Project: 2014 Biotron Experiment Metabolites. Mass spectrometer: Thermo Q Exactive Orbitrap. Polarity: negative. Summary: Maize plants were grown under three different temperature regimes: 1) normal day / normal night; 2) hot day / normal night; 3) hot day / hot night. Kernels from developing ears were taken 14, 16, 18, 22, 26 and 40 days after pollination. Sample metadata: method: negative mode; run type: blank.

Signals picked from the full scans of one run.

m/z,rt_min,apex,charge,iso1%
90.9851,12.47,1.6e4,-,-
410.0400,12.48,2.1e4,-,-
142.9815,12.49,4.3e4,-,-
91.0219,12.49,1.6e4,-,-
224.0927,12.49,2.1e4,-,-
187.9415,12.49,1.6e4,-,-
285.2069,12.50,9.6e4,-,-
185.1181,12.50,3.8e4,-,-
113.0178,12.50,3.0e4,-,-
353.1945,12.50,2.2e4,-,-
78.9584,12.50,2.2e4,-,-
96.9597,12.51,1.4e5,-,-
89.0240,12.51,1.2e5,-,-
385.9380,12.51,2.2e4,-,-
112.9597,12.51,1.8e4,-,-
75.0080,12.52,5.4e4,-,-
112.9543,12.52,3.1e4,-,-
277.1807,12.52,2.6e4,-,-
286.2100,12.52,2.2e4,-,-
301.2379,12.52,2.2e4,-,-
112.0402,12.52,2.0e4,-,-
287.2228,12.52,9.5e4,1,23
281.0621,12.53,4.5e4,1,13
355.2099,12.53,1.8e4,-,-
142.9815,12.53,4.8e4,-,-
118.9925,12.53,2.8e4,-,-
346.9940,12.54,3.6e4,-,-
182.9774,12.55,2.9e4,-,-
316.2573,12.55,2.2e4,-,-
314.2415,12.56,2.7e4,1,23
358.2598,12.56,2.1e4,-,-
291.1716,12.56,1.8e4,-,-
112.9724,12.59,5.8e4,-,-
112.9531,12.59,3.2e4,-,-
314.9883,12.59,2.2e4,-,-
93.0075,12.59,9.5e4,-,-
161.0453,12.59,8.1e4,-,-
113.0170,12.60,3.6e4,-,-
377.1577,12.60,3.1e4,-,-
271.1916,12.60,3.1e4,-,-
75.0080,12.61,6.4e4,-,-
309.1707,12.61,1.7e5,1,19
481.0420,12.62,3.5e4,1,30
327.2174,12.63,6.7e4,1,25
142.9815,12.63,4.3e4,-,-
129.0194,12.63,2.7e4,-,-
112.9539,12.63,3.5e4,-,-
90.9804,12.63,2.9e4,-,-
227.1649,12.63,1.6e4,-,-
75.0080,12.64,5.9e4,-,-
245.1756,12.64,2.0e4,-,-
241.1444,12.65,2.1e4,-,-
249.1494,12.66,4.4e4,-,-
112.9546,12.66,2.5e4,-,-
101.0240,12.66,3.7e4,-,-
91.0269,12.66,2.1e4,-,-
201.1493,12.67,2.2e4,-,-
144.9431,12.67,1.7e4,-,-
139.0148,12.67,1.7e4,-,-
100.9333,12.68,7.4e4,-,-
129.0194,12.68,2.9e4,-,-
89.0240,12.68,1.3e5,1,3
140.9861,12.68,9.9e4,-,-
91.0128,12.68,4.3e4,-,-
137.0354,12.68,3.1e4,-,-
325.2019,12.68,2.3e4,-,-
113.0114,12.68,1.9e4,-,-
353.1944,12.69,2.9e4,-,-
301.2379,12.69,1.9e4,-,-
285.2068,12.70,9.2e4,1,24
84.9902,12.70,4.3e4,-,-
96.9597,12.70,1.2e5,-,-
375.1035,12.71,2.0e4,-,-
307.1158,12.73,7.1e4,1,21
112.9723,12.73,5.4e4,-,-
195.1388,12.73,2.6e4,-,-
227.0772,12.73,1.6e4,-,-
112.9531,12.73,3.3e4,-,-
96.9597,12.74,1.3e5,-,-
87.0082,12.74,1.5e5,-,-
125.0242,12.74,2.1e4,-,-
193.0868,12.75,2.0e4,-,-
112.9606,12.75,1.8e4,-,-
113.0106,12.75,1.7e4,-,-
264.0723,12.75,2.1e4,-,-
165.0192,12.77,1.8e4,-,-
112.9594,12.77,1.6e4,-,-
96.9597,12.78,1.3e5,-,-
215.1651,12.78,3.5e4,-,-
379.1732,12.78,3.0e4,-,-
144.9234,12.80,1.3e5,-,-
140.9861,12.80,1.1e5,-,-
401.1225,12.80,8.9e4,1,16
346.9941,12.80,2.6e4,-,-
469.1099,12.81,4.0e4,-,-
224.9991,12.81,2.6e4,-,-
197.1182,12.81,2.3e4,-,-
137.0061,12.81,2.1e4,-,-
323.1059,12.81,1.9e4,-,-
297.1527,12.81,5.2e4,-,-
